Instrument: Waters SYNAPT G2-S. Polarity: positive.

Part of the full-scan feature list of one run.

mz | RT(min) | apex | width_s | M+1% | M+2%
679.887 | 28.21 | 5.3e2 | 2 | 65 | -
566.923 | 28.21 | 5.1e2 | 2 | - | -
657.879 | 28.21 | 4.7e2 | 2 | - | -
596.323 | 28.21 | 4.7e2 | 5 | - | -
473.180 | 28.21 | 4.4e2 | 5 | - | -
451.935 | 28.21 | 4.4e2 | 2 | - | -
574.295 | 28.21 | 3.6e2 | 2 | - | -
429.263 | 28.21 | 3.2e2 | 3 | - | -
496.288 | 28.22 | 8.9e2 | 2 | - | -
536.655 | 28.22 | 8.4e2 | 5 | 105 | -
177.112 | 28.22 | 8.4e2 | 4 | - | -
531.646 | 28.22 | 6.5e2 | 3 | - | -
531.320 | 28.22 | 5.6e2 | 3 | 59 | -
481.282 | 28.22 | 5.4e2 | 1 | 119 | -
327.199 | 28.22 | 4.6e2 | 4 | - | -
470.294 | 28.22 | 4.4e2 | 5 | - | -
195.122 | 28.22 | 3.9e2 | 6 | - | -
603.831 | 28.22 | 3.3e2 | 5 | - | -
213.138 | 28.23 | 8.7e2 | 6 | - | -
644.401 | 28.23 | 6.4e2 | 3 | - | -
560.351 | 28.23 | 4.8e2 | 3 | - | -
492.639 | 28.23 | 3.6e2 | 2 | - | -
617.837 | 28.23 | 3.2e2 | 3 | - | -
760.452 | 28.23 | 3.1e2 | 2 | - | -
527.651 | 28.23 | 6.1e2 | 2 | - | -
466.944 | 28.23 | 5.2e2 | 2 | - | -
716.430 | 28.23 | 5.0e2 | 3 | - | -
680.870 | 28.23 | 4.7e2 | 1 | - | -
497.038 | 28.23 | 4.4e2 | 3 | - | -
649.859 | 28.23 | 4.1e2 | 2 | - | -
582.821 | 28.23 | 3.8e2 | 5 | - | -
552.796 | 28.23 | 3.6e2 | 5 | - | -
731.431 | 28.23 | 3.6e2 | 3 | - | -
557.006 | 28.24 | 7.4e2 | 5 | - | -
639.835 | 28.24 | 3.1e2 | 2 | - | -
542.668 | 28.24 | 8.5e2 | 3 | - | -
522.646 | 28.24 | 6.1e2 | 10 | - | -
423.594 | 28.24 | 4.7e2 | 3 | - | -
694.915 | 28.24 | 4.4e2 | 6 | - | -
611.855 | 28.24 | 3.5e2 | 2 | - | -
774.952 | 28.24 | 3.3e2 | 5 | - | -
574.805 | 28.25 | 7.6e2 | 2 | - | -
452.594 | 28.25 | 7.0e2 | 4 | - | -
481.274 | 28.25 | 6.2e2 | 3 | - | -
237.159 | 28.25 | 6.1e2 | 2 | - | -
478.292 | 28.25 | 6.0e2 | 2 | - | -
647.864 | 28.25 | 5.9e2 | 1 | - | -
658.905 | 28.25 | 4.6e2 | 4 | - | -
501.627 | 28.25 | 3.8e2 | 3 | - | -
497.373 | 28.25 | 3.3e2 | 2 | - | -
121.041 | 28.25 | 3.3e2 | 4 | - | -
437.256 | 28.25 | 5.2e2 | 2 | - | -
135.117 | 28.25 | 3.9e2 | 10 | - | -
381.184 | 28.25 | 3.7e2 | 3 | - | -
295.150 | 28.25 | 3.2e2 | 4 | - | -
235.168 | 28.25 | 5.6e2 | 2 | - | -
557.013 | 28.25 | 4.7e2 | 2 | - | -
701.908 | 28.25 | 4.3e2 | 5 | - | -
486.956 | 28.26 | 7.6e2 | 7 | - | -
565.312 | 28.26 | 3.3e2 | 2 | - | -
774.455 | 28.26 | 6.1e2 | 5 | - | -
694.416 | 28.26 | 6.0e2 | 3 | - | -
199.132 | 28.26 | 5.2e2 | 9 | - | -
657.368 | 28.26 | 4.3e2 | 2 | - | -
582.414 | 28.26 | 4.1e2 | 5 | - | -
507.312 | 28.26 | 4.0e2 | 3 | - | -
655.873 | 28.26 | 4.0e2 | 4 | - | -
472.611 | 28.27 | 8.8e2 | 1 | - | -
658.407 | 28.27 | 5.7e2 | 3 | 54 | -
507.632 | 28.27 | 5.5e2 | 2 | - | -
551.665 | 28.27 | 5.3e2 | 3 | - | -
467.263 | 28.27 | 5.2e2 | 1 | - | -
557.339 | 28.27 | 4.3e2 | 8 | - | -
605.335 | 28.27 | 4.1e2 | 3 | - | -
502.633 | 28.27 | 4.0e2 | 7 | - | -
134.117 | 28.27 | 3.7e2 | 5 | - | -
270.963 | 28.27 | 3.4e2 | 3 | - | -
685.904 | 28.27 | 3.2e2 | 5 | - | -
643.896 | 28.27 | 8.4e2 | 3 | - | -
645.965 | 28.27 | 7.8e2 | 3 | - | -
691.884 | 28.27 | 7.6e2 | 5 | 54 | -
516.975 | 28.27 | 6.2e2 | 3 | - | -
293.169 | 28.27 | 5.6e2 | 1 | - | -
730.924 | 28.27 | 4.7e2 | 2 | - | -
121.101 | 28.27 | 4.2e2 | 8 | - | -
355.212 | 28.27 | 3.9e2 | 3 | - | -
642.375 | 28.27 | 3.4e2 | 4 | - | -
165.091 | 28.27 | 3.1e2 | 3 | - | -
482.280 | 28.27 | 7.1e2 | 2 | - | -
617.830 | 28.27 | 5.1e2 | 8 | - | -
443.944 | 28.27 | 4.7e2 | 5 | - | -
526.367 | 28.27 | 4.1e2 | 5 | - | -
273.167 | 28.27 | 3.3e2 | 15 | - | -
625.848 | 28.28 | 5.0e2 | 5 | - | -
493.298 | 28.29 | 7.9e2 | 4 | - | -
656.868 | 28.29 | 6.5e2 | 2 | - | -
566.426 | 28.29 | 6.4e2 | 4 | - | -
171.148 | 28.29 | 5.7e2 | 2 | - | -
481.281 | 28.29 | 4.4e2 | 9 | - | -
437.585 | 28.29 | 4.2e2 | 9 | - | -
672.404 | 28.29 | 4.0e2 | 6 | - | -
254.173 | 28.29 | 3.4e2 | 4 | - | -
249.193 | 28.29 | 3.1e2 | 2 | - | -
713.897 | 28.29 | 6.2e2 | 4 | - | -
691.891 | 28.29 | 5.9e2 | 2 | - | -
527.659 | 28.29 | 5.5e2 | 2 | - | -
692.874 | 28.29 | 4.2e2 | 2 | - | -
254.170 | 28.29 | 4.1e2 | 4 | - | -
561.337 | 28.29 | 3.3e2 | 1 | - | -
241.140 | 28.29 | 3.3e2 | 2 | - | -
471.303 | 28.29 | 6.4e2 | 4 | - | -
708.417 | 28.29 | 6.2e2 | 4 | - | -
438.268 | 28.29 | 5.7e2 | 3 | 59 | -
752.447 | 28.29 | 4.4e2 | 5 | - | -
492.630 | 28.29 | 4.4e2 | 10 | - | -
135.080 | 28.29 | 3.7e2 | 6 | - | -
482.274 | 28.30 | 6.3e2 | 2 | - | -
467.599 | 28.30 | 5.1e2 | 1 | - | -
575.307 | 28.30 | 4.8e2 | 3 | - | -
639.842 | 28.30 | 4.5e2 | 5 | - | -
452.598 | 28.30 | 3.9e2 | 1 | 112 | -
237.167 | 28.30 | 3.6e2 | 2 | - | -
701.393 | 28.30 | 6.6e2 | 2 | - | -
618.835 | 28.30 | 5.7e2 | 2 | - | -
481.610 | 28.30 | 5.7e2 | 3 | - | -
545.991 | 28.30 | 4.8e2 | 4 | 72 | -
483.628 | 28.30 | 4.1e2 | 4 | - | -
571.684 | 28.31 | 3.8e2 | 6 | - | -
153.091 | 28.31 | 3.2e2 | 3 | - | -
511.301 | 28.31 | 3.2e2 | 4 | - | -
279.158 | 28.31 | 3.1e2 | 2 | - | -
467.272 | 28.31 | 6.7e2 | 5 | - | -
104.071 | 28.31 | 5.4e2 | 4 | - | -
507.306 | 28.31 | 4.8e2 | 8 | - | -
437.215 | 28.31 | 3.4e2 | 7 | - | -
121.039 | 28.31 | 3.2e2 | 3 | - | -
451.928 | 28.32 | 7.5e2 | 3 | - | -
501.633 | 28.32 | 6.0e2 | 9 | - | -
319.280 | 28.32 | 6.0e2 | 7 | - | -
513.315 | 28.32 | 4.9e2 | 3 | - | -
205.159 | 28.32 | 4.7e2 | 3 | - | -
613.367 | 28.32 | 4.5e2 | 3 | - | -
262.140 | 28.32 | 4.1e2 | 3 | - | -
457.936 | 28.32 | 4.1e2 | 2 | - | -
268.966 | 28.32 | 3.4e2 | 5 | - | -
527.651 | 28.33 | 5.2e2 | 4 | - | -
502.630 | 28.33 | 4.9e2 | 6 | - | -
664.395 | 28.33 | 7.4e2 | 2 | - | -
472.948 | 28.33 | 6.1e2 | 8 | - | -
680.419 | 28.33 | 5.8e2 | 3 | - | -
443.263 | 28.33 | 5.4e2 | 8 | - | -
584.370 | 28.33 | 4.7e2 | 1 | - | -
383.203 | 28.33 | 4.2e2 | 2 | - | -
496.953 | 28.33 | 3.8e2 | 2 | - | -
167.107 | 28.33 | 3.1e2 | 2 | - | -
723.410 | 28.34 | 7.8e2 | 2 | - | -
716.429 | 28.34 | 5.1e2 | 7 | - | -
496.293 | 28.34 | 4.5e2 | 3 | - | -
649.859 | 28.34 | 4.4e2 | 3 | - | -
647.861 | 28.34 | 3.8e2 | 6 | - | -
194.118 | 28.34 | 3.5e2 | 10 | - | -
458.619 | 28.34 | 3.3e2 | 1 | - | -
635.386 | 28.34 | 6.3e2 | 3 | - | -
679.400 | 28.34 | 3.9e2 | 4 | - | -
429.114 | 28.34 | 3.6e2 | 4 | - | -
458.267 | 28.34 | 3.2e2 | 4 | - | -
472.281 | 28.34 | 7.6e2 | 4 | - | -
537.322 | 28.34 | 7.3e2 | 3 | - | -
212.164 | 28.34 | 5.3e2 | 6 | - | -
337.197 | 28.34 | 4.9e2 | 8 | - | -
634.369 | 28.34 | 4.5e2 | 1 | - | -
371.226 | 28.34 | 3.9e2 | 9 | - | -
572.018 | 28.34 | 3.9e2 | 3 | - | -
452.944 | 28.35 | 5.6e2 | 2 | - | -
507.644 | 28.35 | 4.9e2 | 5 | - | -
522.316 | 28.35 | 4.6e2 | 3 | - | -
241.143 | 28.35 | 3.3e2 | 3 | - | -
669.871 | 28.35 | 3.2e2 | 4 | - | -
656.368 | 28.35 | 8.2e2 | 4 | - | -
487.950 | 28.35 | 5.6e2 | 5 | - | -
457.944 | 28.35 | 5.0e2 | 4 | - | -
708.418 | 28.35 | 4.5e2 | 6 | - | -
478.289 | 28.35 | 3.6e2 | 8 | - | -
709.444 | 28.35 | 8.4e2 | 4 | - | -
496.618 | 28.35 | 7.7e2 | 4 | - | -
661.856 | 28.35 | 5.4e2 | 5 | - | -
473.282 | 28.35 | 5.0e2 | 4 | - | -
443.132 | 28.35 | 4.5e2 | 4 | - | -
537.331 | 28.35 | 3.8e2 | 3 | - | -
158.096 | 28.35 | 3.2e2 | 11 | - | -
609.338 | 28.35 | 3.2e2 | 5 | - | -
649.363 | 28.36 | 8.0e2 | 5 | - | -
514.319 | 28.36 | 5.7e2 | 6 | - | -
467.267 | 28.36 | 4.9e2 | 7 | 100 | -
552.287 | 28.36 | 4.5e2 | 7 | - | -
97.065 | 28.36 | 3.6e2 | 10 | - | -
551.659 | 28.36 | 3.2e2 | 4 | - | -
164.079 | 28.36 | 3.1e2 | 5 | - | -
766.435 | 28.39 | 5.5e2 | 7 | - | -
566.337 | 28.39 | 5.4e2 | 4 | - | -
472.611 | 28.39 | 5.2e2 | 8 | - | -
482.279 | 28.39 | 5.1e2 | 7 | - | -
199.094 | 28.39 | 4.0e2 | 5 | - | -
253.179 | 28.39 | 3.7e2 | 11 | - | -
572.359 | 28.40 | 5.3e2 | 11 | - | -
744.931 | 28.40 | 4.9e2 | 7 | 81 | -
149.132 | 28.40 | 4.2e2 | 7 | - | -
700.406 | 28.41 | 6.9e2 | 3 | - | -
312.271 | 28.41 | 6.6e2 | 3 | - | -
709.942 | 28.41 | 5.3e2 | 8 | - | -
254.211 | 28.41 | 5.2e2 | 10 | - | -
662.852 | 28.41 | 3.7e2 | 4 | - | -
193.121 | 28.41 | 3.1e2 | 5 | - | -
766.938 | 28.42 | 4.6e2 | 6 | - | -
121.040 | 28.42 | 3.2e2 | 9 | - | -
731.450 | 28.43 | 6.8e2 | 2 | 68 | -
619.330 | 28.43 | 5.6e2 | 7 | 71 | -
758.427 | 28.43 | 5.5e2 | 5 | - | -
295.188 | 28.43 | 4.0e2 | 6 | - | -
706.381 | 28.43 | 3.9e2 | 2 | - | -
225.111 | 28.43 | 3.2e2 | 7 | - | -
709.432 | 28.43 | 4.5e2 | 3 | - | -
582.910 | 28.43 | 4.4e2 | 5 | 89 | -
581.349 | 28.43 | 3.8e2 | 2 | - | -
114.091 | 28.43 | 3.7e2 | 5 | - | -
286.957 | 28.43 | 3.2e2 | 3 | - | -
294.205 | 28.43 | 9.3e2 | 4 | - | -
415.647 | 28.43 | 5.6e2 | 3 | 84 | -
177.113 | 28.43 | 5.1e2 | 11 | - | -
457.939 | 28.43 | 3.8e2 | 3 | - | -
641.343 | 28.44 | 6.3e2 | 7 | - | -
295.151 | 28.44 | 6.2e2 | 32 | - | -
381.186 | 28.44 | 6.1e2 | 8 | - | -
626.350 | 28.44 | 5.7e2 | 2 | - | -
173.079 | 28.44 | 5.5e2 | 13 | - | -
511.297 | 28.44 | 5.3e2 | 6 | - | -
487.619 | 28.44 | 5.1e2 | 2 | - | -
497.290 | 28.44 | 4.8e2 | 2 | - | -
546.325 | 28.44 | 4.5e2 | 9 | - | -
379.208 | 28.44 | 3.4e2 | 2 | - | -
496.949 | 28.45 | 6.5e2 | 2 | - | -
253.140 | 28.45 | 4.7e2 | 8 | - | -
213.111 | 28.45 | 3.7e2 | 9 | - | -
393.219 | 28.45 | 3.2e2 | 2 | - | -
296.293 | 28.45 | 3.2e2 | 10 | - | -
737.418 | 28.45 | 3.6e2 | 4 | - | -
291.156 | 28.45 | 3.5e2 | 11 | - | -
207.137 | 28.45 | 3.2e2 | 6 | - | -
319.189 | 28.45 | 3.2e2 | 2 | - | -
616.387 | 28.46 | 5.9e2 | 3 | 37 | -
213.145 | 28.46 | 5.3e2 | 9 | - | -
181.122 | 28.46 | 3.9e2 | 6 | - | -
526.303 | 28.46 | 3.8e2 | 10 | - | -
219.137 | 28.46 | 3.7e2 | 14 | - | -
171.101 | 28.46 | 3.2e2 | 7 | - | -
119.049 | 28.46 | 8.5e2 | 3 | - | -
623.972 | 28.46 | 7.2e2 | 2 | - | -
199.132 | 28.46 | 5.5e2 | 2 | - | -
469.231 | 28.46 | 4.5e2 | 3 | - | -
237.168 | 28.46 | 3.4e2 | 7 | - | -
256.227 | 28.46 | 3.3e2 | 3 | - | -
131.085 | 28.46 | 3.3e2 | 5 | - | -
627.314 | 28.46 | 8.4e2 | 7 | - | -
323.185 | 28.46 | 3.2e2 | 4 | - | -
558.344 | 28.47 | 6.3e2 | 3 | - | -
648.362 | 28.47 | 5.5e2 | 2 | - | -
449.181 | 28.47 | 4.2e2 | 15 | - | -
415.647 | 28.47 | 4.0e2 | 2 | - | -
639.457 | 28.47 | 3.4e2 | 2 | - | -
281.170 | 28.47 | 3.4e2 | 6 | - | -
177.090 | 28.47 | 3.2e2 | 4 | - | -
714.386 | 28.48 | 4.9e2 | 3 | - | -
495.160 | 28.48 | 4.2e2 | 2 | - | -
407.202 | 28.48 | 3.9e2 | 3 | - | -
387.199 | 28.48 | 3.7e2 | 3 | - | -
263.162 | 28.48 | 3.4e2 | 3 | - | -
297.167 | 28.48 | 3.2e2 | 6 | - | -
169.132 | 28.48 | 5.5e2 | 3 | - | -
248.162 | 28.48 | 4.5e2 | 8 | - | -
239.163 | 28.48 | 3.9e2 | 6 | - | -
307.197 | 28.48 | 3.8e2 | 3 | - | -
649.416 | 28.48 | 7.2e2 | 7 | - | -
685.372 | 28.48 | 6.0e2 | 6 | - | -
337.199 | 28.48 | 4.2e2 | 7 | - | -
212.164 | 28.48 | 3.3e2 | 4 | - | -
268.188 | 28.49 | 8.9e2 | 6 | - | -
234.986 | 28.49 | 3.8e2 | 3 | - | -
648.869 | 28.49 | 3.5e2 | 3 | - | -
759.425 | 28.49 | 3.4e2 | 4 | - | -
195.185 | 28.49 | 3.2e2 | 2 | - | -
445.262 | 28.49 | 3.1e2 | 2 | - | -
241.142 | 28.50 | 3.3e2 | 8 | - | -
325.095 | 28.50 | 4.5e2 | 2 | - | -
581.352 | 28.50 | 4.4e2 | 3 | - | -
239.125 | 28.50 | 3.6e2 | 3 | - | -
251.126 | 28.50 | 3.6e2 | 4 | - | -
413.264 | 28.50 | 3.5e2 | 4 | - | -
221.115 | 28.50 | 3.2e2 | 7 | - | -
224.164 | 28.51 | 7.8e2 | 5 | - | -
437.222 | 28.51 | 7.0e2 | 3 | - | -
254.211 | 28.51 | 5.6e2 | 7 | - | -
758.921 | 28.51 | 5.0e2 | 4 | - | -
218.154 | 28.51 | 5.0e2 | 7 | - | -
101.059 | 28.51 | 4.6e2 | 8 | - | -
670.865 | 28.51 | 4.1e2 | 1 | - | -
261.147 | 28.51 | 4.0e2 | 8 | - | -
267.157 | 28.51 | 4.0e2 | 3 | - | -
167.107 | 28.51 | 3.7e2 | 5 | - | -
401.236 | 28.51 | 3.7e2 | 23 | - | -
357.211 | 28.51 | 3.5e2 | 3 | - | -
621.330 | 28.51 | 3.4e2 | 3 | - | -
293.172 | 28.51 | 6.9e2 | 9 | - | -
367.267 | 28.51 | 6.3e2 | 6 | - | -
171.149 | 28.51 | 5.2e2 | 6 | - | -
179.143 | 28.51 | 5.0e2 | 9 | - | -
173.132 | 28.51 | 3.8e2 | 8 | - | -
469.231 | 28.51 | 3.7e2 | 3 | - | -
164.079 | 28.51 | 3.7e2 | 7 | - | -
453.341 | 28.51 | 9.1e2 | 5 | 121 | -
215.127 | 28.51 | 7.5e2 | 9 | - | -
640.846 | 28.51 | 7.3e2 | 2 | - | -
706.888 | 28.51 | 4.9e2 | 2 | 88 | -
249.111 | 28.51 | 4.1e2 | 2 | - | -
318.281 | 28.51 | 3.7e2 | 4 | - | -
389.245 | 28.51 | 3.4e2 | 1 | - | -
205.122 | 28.51 | 3.2e2 | 12 | - | -
353.192 | 28.52 | 7.9e2 | 5 | - | -
660.419 | 28.52 | 4.7e2 | 3 | - | -
758.416 | 28.52 | 3.9e2 | 5 | - | -
329.213 | 28.52 | 3.7e2 | 6 | - | -
379.208 | 28.52 | 3.4e2 | 5 | - | -
453.215 | 28.52 | 3.1e2 | 4 | - | -
179.108 | 28.53 | 4.4e2 | 4 | - | -
351.214 | 28.53 | 3.8e2 | 9 | - | -
692.376 | 28.53 | 3.5e2 | 3 | - | -
253.145 | 28.53 | 3.1e2 | 2 | - | -
396.544 | 28.53 | 9.3e2 | 4 | - | -
453.678 | 28.53 | 5.9e2 | 4 | - | -
367.210 | 28.53 | 4.8e2 | 5 | - | -
660.411 | 28.53 | 4.3e2 | 8 | - | -
227.127 | 28.53 | 3.9e2 | 4 | - | -
277.178 | 28.53 | 3.3e2 | 3 | - | -
110.009 | 28.53 | 5.0e2 | 18 | - | -
327.181 | 28.53 | 3.2e2 | 4 | - | -
150.112 | 28.53 | 3.1e2 | 5 | - | -
501.638 | 28.55 | 5.8e2 | 4 | - | -
296.295 | 28.55 | 5.0e2 | 6 | - | -
281.135 | 28.55 | 4.8e2 | 10 | - | -
445.263 | 28.55 | 4.4e2 | 4 | - | -
239.166 | 28.55 | 4.0e2 | 3 | - | -
223.168 | 28.55 | 3.2e2 | 8 | - | -
262.112 | 28.55 | 8.3e2 | 7 | - | -
491.371 | 28.55 | 7.7e2 | 4 | - | -
693.446 | 28.55 | 6.9e2 | 5 | - | -
680.015 | 28.55 | 6.5e2 | 4 | - | -
309.186 | 28.55 | 4.5e2 | 8 | - | -
750.406 | 28.56 | 5.7e2 | 7 | - | -
292.190 | 28.56 | 5.2e2 | 9 | - | -
339.178 | 28.56 | 4.0e2 | 7 | - | -
371.202 | 28.56 | 3.9e2 | 8 | - | -
491.364 | 28.56 | 3.9e2 | 4 | - | -
217.121 | 28.56 | 3.9e2 | 8 | - | -
515.151 | 28.56 | 3.9e2 | 3 | - | -
736.475 | 28.56 | 3.5e2 | 3 | - | -
225.148 | 28.56 | 3.8e2 | 11 | - | -
383.202 | 28.56 | 3.5e2 | 6 | - | -
149.096 | 28.57 | 9.6e2 | 8 | - | -
728.393 | 28.57 | 6.8e2 | 8 | 91 | -
234.145 | 28.57 | 3.9e2 | 3 | - | -
351.176 | 28.57 | 3.4e2 | 8 | - | -
736.462 | 28.57 | 9.7e2 | 4 | - | -
399.176 | 28.57 | 9.1e2 | 4 | - | -
706.384 | 28.57 | 7.8e2 | 6 | - | -
187.147 | 28.57 | 3.2e2 | 2 | - | -
269.099 | 28.57 | 3.2e2 | 2 | - | -
389.249 | 28.58 | 5.8e2 | 4 | - | -
539.659 | 28.58 | 5.5e2 | 2 | - | -
670.379 | 28.58 | 4.3e2 | 4 | - | -
680.000 | 28.58 | 4.1e2 | 3 | - | -
279.195 | 28.58 | 4.1e2 | 14 | - | -
293.210 | 28.58 | 3.3e2 | 3 | - | -
437.215 | 28.58 | 6.9e2 | 8 | - | -
233.153 | 28.58 | 6.5e2 | 4 | - | -
704.440 | 28.58 | 5.3e2 | 3 | - | -
736.550 | 28.58 | 4.8e2 | 3 | - | -
255.156 | 28.58 | 4.8e2 | 8 | - | -
181.086 | 28.58 | 4.2e2 | 32 | - | -
133.065 | 28.58 | 3.2e2 | 8 | - | -
313.159 | 28.59 | 5.2e2 | 2 | - | -
286.957 | 28.59 | 4.8e2 | 16 | - | -
151.075 | 28.59 | 3.7e2 | 4 | - | -
189.126 | 28.59 | 3.5e2 | 8 | - | -
181.158 | 28.59 | 3.1e2 | 7 | - | -
191.106 | 28.59 | 6.8e2 | 10 | - | -
238.177 | 28.59 | 6.1e2 | 4 | - | -
166.159 | 28.59 | 4.6e2 | 11 | - | -
295.188 | 28.59 | 4.3e2 | 8 | - | -
441.295 | 28.59 | 4.3e2 | 3 | - | -
251.125 | 28.59 | 3.7e2 | 5 | - | -
357.209 | 28.59 | 3.2e2 | 4 | - | -
